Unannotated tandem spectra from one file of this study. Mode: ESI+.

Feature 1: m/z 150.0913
+++, above 30% of base peak at m/z 139.982; 116.966; 80.945.
++, 10-30% at m/z 144.961; 105.963; 98.956.
+, below 10% at m/z 140.981; 117.966; 115.920; 115.027; 114.066; 107.959; 107.086; 86.060; 81.070; 79.054; 78.939; 70.085; 70.064; 70.050.

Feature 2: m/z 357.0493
+++, above 30% of base peak at m/z 114.066.
+, below 10% at m/z 357.049; 113.059.

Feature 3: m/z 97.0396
+++, above 30% of base peak at m/z 55.935.
++, 10-30% at m/z 72.937; 56.943.
+, below 10% at m/z 97.039; 90.948; 70.055; 69.034; 56.965; 55.055.

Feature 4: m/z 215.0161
+++, above 30% of base peak at m/z 215.017; 194.940.
++, 10-30% at m/z 195.087; 194.118.
+, below 10% at m/z 212.951; 195.990; 195.913; 195.175; 195.138; 193.988; 193.931; 190.984; 180.068; 177.007; 171.923; 158.996; 129.055; 111.043; 101.060; 100.075; 84.960; 70.083; 70.050; 70.038; 70.024; 70.016; 69.995; 69.070.

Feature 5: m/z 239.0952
+++, above 30% of base peak at m/z 194.941; 194.117; 194.038.
++, 10-30% at m/z 214.001; 195.990; 176.027; 70.060.
+, below 10% at m/z 217.164; 212.950; 203.003; 196.090; 195.138; 195.104; 195.012.

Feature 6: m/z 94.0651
+++, above 30% of base peak at m/z 94.065.
+, below 10% at m/z 67.054.

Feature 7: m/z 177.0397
+++, above 30% of base peak at m/z 177.040; 169.034; 167.055; 166.945.
++, 10-30% at m/z 151.024; 149.044.
+, below 10% at m/z 168.925; 167.005; 150.951; 149.023; 148.994; 98.984; 86.060; 84.960; 73.047; 70.048; 68.049.

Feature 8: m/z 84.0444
+++, above 30% of base peak at m/z 84.044; 56.050.
++, 10-30% at m/z 69.875.
+, below 10% at m/z 65.278.

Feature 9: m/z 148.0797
+++, above 30% of base peak at m/z 96.044; 65.039; 63.942; 61.011.
++, 10-30% at m/z 116.966; 95.049; 91.893; 84.918; 80.945; 79.021; 75.026; 70.066; 66.010; 62.990; 57.036; 55.025.

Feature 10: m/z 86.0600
+++, above 30% of base peak at m/z 86.060.
+, below 10% at m/z 69.765; 67.274.

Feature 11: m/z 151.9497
+++, above 30% of base peak at m/z 107.960; 69.036.
++, 10-30% at m/z 129.020.
+, below 10% at m/z 87.034.

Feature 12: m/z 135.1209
+++, above 30% of base peak at m/z 135.121; 87.100.
++, 10-30% at m/z 86.096.
+, below 10% at m/z 117.109; 70.970.

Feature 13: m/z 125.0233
+++, above 30% of base peak at m/z 107.086; 105.894; 97.029; 84.960; 79.054; 75.089; 54.992.

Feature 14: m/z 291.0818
+++, above 30% of base peak at m/z 195.026; 194.117; 194.081.
++, 10-30% at m/z 193.930.
+, below 10% at m/z 279.790; 230.975; 212.951; 212.161; 198.049; 196.096; 195.137; 194.940; 193.991; 160.094; 134.044; 108.944; 88.039; 64.979.

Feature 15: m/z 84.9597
+++, above 30% of base peak at m/z 84.960; 70.011.
++, 10-30% at m/z 64.336; 56.965.

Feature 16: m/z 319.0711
+++, above 30% of base peak at m/z 194.118; 70.064; 69.884.
++, 10-30% at m/z 219.966; 213.923; 196.170; 195.912; 195.175; 195.138; 195.103; 194.941; 193.990; 193.929; 177.992; 130.979.
+, below 10% at m/z 281.132; 226.893; 193.947; 142.188; 53.016.

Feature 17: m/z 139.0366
+++, above 30% of base peak at m/z 116.966.
++, 10-30% at m/z 121.028; 80.945.
+, below 10% at m/z 115.969; 98.984; 93.070; 79.949; 70.908; 70.055; 70.049; 68.997.

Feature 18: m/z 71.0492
+++, above 30% of base peak at m/z 71.049.
+, below 10% at m/z 55.055.

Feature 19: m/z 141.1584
+++, above 30% of base peak at m/z 113.964; 101.871; 72.937; 56.942.
++, 10-30% at m/z 83.967; 69.922.

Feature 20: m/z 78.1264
+++, above 30% of base peak at m/z 78.126; 69.764.
++, 10-30% at m/z 62.698; 56.884.

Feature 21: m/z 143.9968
+++, above 30% of base peak at m/z 116.971; 70.465.
++, 10-30% at m/z 131.201; 87.842; 61.892.

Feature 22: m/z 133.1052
+++, above 30% of base peak at m/z 87.100; 86.096; 69.971.
++, 10-30% at m/z 109.690; 63.213; 61.488.
+, below 10% at m/z 80.576; 78.191.

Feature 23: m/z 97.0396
+++, above 30% of base peak at m/z 55.935.
++, 10-30% at m/z 72.937; 56.943.
+, below 10% at m/z 97.040; 90.948; 79.054; 78.950; 70.050; 69.034; 55.055.

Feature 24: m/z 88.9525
+++, above 30% of base peak at m/z 88.952; 60.958.
+, below 10% at m/z 75.945; 52.989.

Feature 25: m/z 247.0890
+++, above 30% of base peak at m/z 113.034.
++, 10-30% at m/z 69.970.
+, below 10% at m/z 216.114; 195.086; 135.062; 117.051; 86.096; 84.119; 77.096; 59.046.

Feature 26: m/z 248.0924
+++, above 30% of base peak at m/z 194.117; 113.035.
++, 10-30% at m/z 114.038.
+, below 10% at m/z 237.909; 213.922; 196.170; 195.913; 195.176; 195.137; 195.113; 195.104; 195.087; 194.996; 194.943; 193.988; 193.930; 84.960; 70.062; 70.050; 70.042; 70.036; 70.029; 70.016; 69.901.

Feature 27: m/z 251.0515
+++, above 30% of base peak at m/z 195.112; 98.984.
++, 10-30% at m/z 251.051; 196.096; 196.046; 187.053; 159.022; 70.032.
+, below 10% at m/z 195.036; 194.117; 185.037; 174.992; 167.817; 141.048; 120.057; 113.017; 105.036; 87.026; 65.021; 59.049.

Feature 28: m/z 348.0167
+++, above 30% of base peak at m/z 194.117; 70.062.
++, 10-30% at m/z 213.921; 195.913; 195.174; 195.138; 195.104; 194.941; 193.989; 59.065.
+, below 10% at m/z 195.968; 193.930; 59.983.

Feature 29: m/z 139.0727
+++, above 30% of base peak at m/z 116.966; 80.945; 63.943.
++, 10-30% at m/z 115.970; 98.956; 70.054; 57.935.
+, below 10% at m/z 132.936; 129.940; 98.984; 79.949; 70.062; 65.039.

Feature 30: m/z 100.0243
+++, above 30% of base peak at m/z 69.743.
++, 10-30% at m/z 97.157; 77.999; 71.047; 55.215; 51.957.
